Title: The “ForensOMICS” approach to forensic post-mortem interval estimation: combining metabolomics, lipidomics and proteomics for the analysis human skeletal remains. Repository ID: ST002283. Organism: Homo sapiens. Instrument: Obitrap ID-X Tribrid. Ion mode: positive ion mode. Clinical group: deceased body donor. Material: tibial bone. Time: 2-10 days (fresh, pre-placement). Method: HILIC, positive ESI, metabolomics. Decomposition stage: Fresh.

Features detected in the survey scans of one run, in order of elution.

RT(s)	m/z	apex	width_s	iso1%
100	607.0933	1.6e5	4	-
100	942.8075	1.5e5	6	-
100	550.4659	1.5e5	5	-
100	461.4188	1.4e5	4	-
100	855.7390	1.4e5	6	-
100	668.5304	1.4e5	4	-
100	491.4290	1.4e5	6	-
100	536.4502	1.3e5	4	-
100	624.5025	1.3e5	5	-
100	880.7492	1.2e5	9	-
100	902.7123	1.2e5	2	-
100	508.4203	1.2e5	4	-
100	594.5267	1.1e5	5	-
100	518.3679	1.1e5	4	-
100	945.8255	1.1e5	5	-
100	672.5010	8.8e4	3	-
100	858.7517	8.3e4	5	-
101	698.5398	3.0e5	3	46
101	610.4873	2.6e5	6	-
101	924.7954	2.4e5	11	71
101	858.6861	2.2e5	5	-
101	888.6957	2.1e5	5	63
101	580.5131	2.0e5	6	-
101	455.3700	2.0e5	3	-
101	477.4137	1.9e5	3	-
101	860.7666	1.8e5	9	-
101	794.7202	1.7e5	4	-
101	369.1245	1.7e5	5	-
101	932.7220	1.6e5	3	-
101	504.3808	1.4e5	6	58
101	361.2211	1.3e5	5	-
101	792.7053	1.2e5	7	-
101	908.7831	1.2e5	7	-
101	422.3471	1.1e5	5	-
101	466.3723	1.1e5	5	-
101	950.8050	1.1e5	7	-
101	436.3625	9.9e4	5	-
101	378.3206	9.5e4	3	-
102	544.4222	2.3e5	4	-
102	864.7606	1.7e5	7	62
102	406.3885	1.7e5	4	-
102	492.3222	1.7e5	6	-
102	279.1579	1.1e5	6	-
102	834.7518	8.2e4	9	-
102	471.3646	2.2e5	4	-
102	714.5126	2.1e5	4	37
102	716.5275	1.8e5	5	-
102	149.0227	1.7e5	6	-
102	886.7827	1.6e5	5	-
102	519.4040	1.6e5	5	-
103	990.7270	3.1e5	6	65
103	228.1949	3.1e5	6	-
103	598.4866	2.9e5	7	-
103	226.1793	2.9e5	5	-
103	693.4524	2.3e5	4	-
103	526.8948	2.2e5	7	-
103	133.1006	2.0e5	5	-
103	802.6221	1.8e5	4	-
103	270.2781	1.7e5	5	-
103	427.3386	1.4e5	3	-
103	244.1898	1.3e5	5	-
103	510.3987	1.2e5	8	-
103	397.3286	1.2e5	3	-
103	404.3807	1.2e5	3	-
103	515.3901	1.2e5	3	-
103	189.1114	1.2e5	4	-
103	685.4745	9.5e4	3	-
103	962.6950	2.6e5	5	52
103	463.3982	1.9e5	6	-
103	209.1528	1.6e5	6	-
103	665.4190	1.3e5	7	-
103	686.4803	1.2e5	5	-
103	235.1684	6.8e4	5	-
104	444.3787	2.3e5	3	-
104	573.4317	2.0e5	5	-
104	457.3491	1.8e5	3	-
104	558.4410	1.8e5	4	-
104	351.1793	1.7e5	4	-
104	354.3358	1.5e5	6	-
104	642.5126	1.4e5	5	-
104	323.2104	1.4e5	4	-
105	408.3312	2.7e5	5	-
105	399.3076	2.2e5	4	-
105	329.0039	1.8e5	7	-
105	370.2944	1.6e5	7	-
105	356.2788	1.4e5	3	-
105	846.6475	1.1e5	4	-
105	500.3778	1.0e5	7	-
105	250.9992	7.1e4	6	-
105	634.4636	6.9e4	3	-
105	305.2674	3.1e5	4	-
105	600.9312	3.0e5	6	-
105	443.3336	2.7e5	3	-
105	507.2700	2.3e5	6	-
105	670.4848	2.2e5	6	-
105	487.3592	2.1e5	3	-
105	336.3246	1.9e5	6	-
105	688.9834	1.6e5	8	-
105	321.2410	1.5e5	6	-
105	149.0956	7.1e4	3	-
